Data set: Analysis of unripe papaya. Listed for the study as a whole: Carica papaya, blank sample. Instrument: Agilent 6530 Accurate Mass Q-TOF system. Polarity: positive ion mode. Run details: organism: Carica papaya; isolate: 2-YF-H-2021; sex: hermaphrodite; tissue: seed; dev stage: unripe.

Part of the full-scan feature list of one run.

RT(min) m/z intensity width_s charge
2.68 307.084 1.5e3 3 -
2.68 276.096 1.4e3 4 -
2.69 122.962 1.4e3 2 -
2.69 139.968 1.2e3 5 -
2.69 238.068 2.8e3 6 -
2.69 128.952 1.6e3 12 -
2.69 247.125 1.6e3 6 -
2.70 226.068 1.7e3 4 -
2.70 128.024 1.2e3 5 -
2.70 169.044 1.5e3 4 -
2.71 172.973 1.8e3 8 -
2.71 140.954 1.3e3 14 -
2.72 314.099 2.1e3 7 -
2.72 152.033 1.6e3 3 -
2.72 143.000 1.6e3 2 -
2.73 294.100 2.4e3 20 -
2.74 112.005 1.6e3 24 -
2.74 158.001 2.1e3 14 -
2.76 337.157 1.9e3 14 -
2.76 203.047 1.3e3 2 -
2.76 153.948 1.2e3 11 -
2.76 182.981 1.7e3 7 -
2.76 186.955 1.2e3 7 -
2.79 162.074 2.9e3 12 -
2.80 133.031 3.4e3 1 -
2.80 198.024 1.5e3 3 -
2.81 289.136 1.5e3 7 -
2.82 314.104 2.4e3 2 -
2.82 143.001 1.8e3 11 -
2.83 128.026 1.2e3 9 -
2.84 175.107 1.6e3 8 -
2.85 157.996 1.6e3 2 -
2.85 130.966 1.5e3 15 -
2.86 351.173 3.0e3 14 -
2.86 300.116 1.3e3 6 -
2.87 287.977 2.5e3 6 -
2.87 182.979 1.2e3 5 -
2.88 230.984 1.6e3 2 -
2.88 291.950 1.2e3 5 -
2.88 230.153 1.7e3 2 -
2.88 296.112 1.2e3 4 -
2.89 133.059 3.1e3 5 -
2.89 193.034 2.9e3 5 -
2.89 111.008 2.7e3 13 -
2.89 157.012 1.9e3 5 -
2.89 139.001 3.2e3 7 -
2.89 147.027 2.6e3 4 -
2.89 261.008 2.1e3 6 -
2.89 274.087 1.4e3 2 -
2.90 128.950 1.4e3 3 -
2.90 273.042 1.2e3 2 -
2.92 160.106 1.4e3 7 -
2.93 375.993 1.4e3 4 -
2.93 408.193 3.1e3 4 -
2.93 245.075 2.9e3 4 -
2.93 473.086 2.8e3 3 -
2.93 409.180 2.1e3 15 -
2.93 211.062 1.3e3 3 -
2.93 142.042 1.3e3 3 -
2.93 164.071 1.2e3 4 -
2.93 218.135 3.6e3 4 -
2.93 242.152 2.4e3 2 -
2.93 327.121 2.1e3 2 -
2.93 214.002 2.0e3 2 -
2.93 161.547 1.8e3 3 -
2.93 124.028 1.8e3 3 -
2.93 304.060 1.4e3 1 -
2.93 270.151 1.3e3 1 -
2.93 175.113 1.2e3 1 -
2.94 239.051 3.1e3 5 -
2.94 141.034 2.6e3 3 -
2.94 228.147 2.5e3 10 -
2.94 205.555 2.5e3 1 -
2.94 442.053 1.8e3 2 -
2.94 470.124 1.7e3 1 -
2.94 379.164 1.5e3 5 -
2.94 532.181 1.4e3 4 -
2.94 548.177 1.4e3 5 1
2.94 170.050 1.3e3 1 -
2.94 155.970 1.3e3 3 -
2.94 167.995 1.3e3 4 -
2.94 474.083 1.2e3 1 -
2.94 410.099 2.5e3 3 -
2.94 431.205 1.9e3 5 -
2.95 252.093 1.2e3 2 -
2.95 233.146 2.9e3 3 -
2.95 322.102 2.7e3 3 -
2.95 193.042 2.7e3 3 -
2.95 166.061 2.6e3 4 -
2.95 119.047 2.6e3 3 -
2.95 256.064 2.3e3 3 -
2.95 288.061 2.0e3 3 -
2.95 426.079 1.6e3 3 -
2.95 134.079 1.3e3 1 -
2.96 170.038 1.4e3 2 -
2.96 230.136 3.6e3 3 -
2.96 247.127 3.5e3 3 -
2.96 287.121 2.7e3 5 -
2.96 258.134 2.7e3 5 -
2.96 166.119 2.5e3 4 -
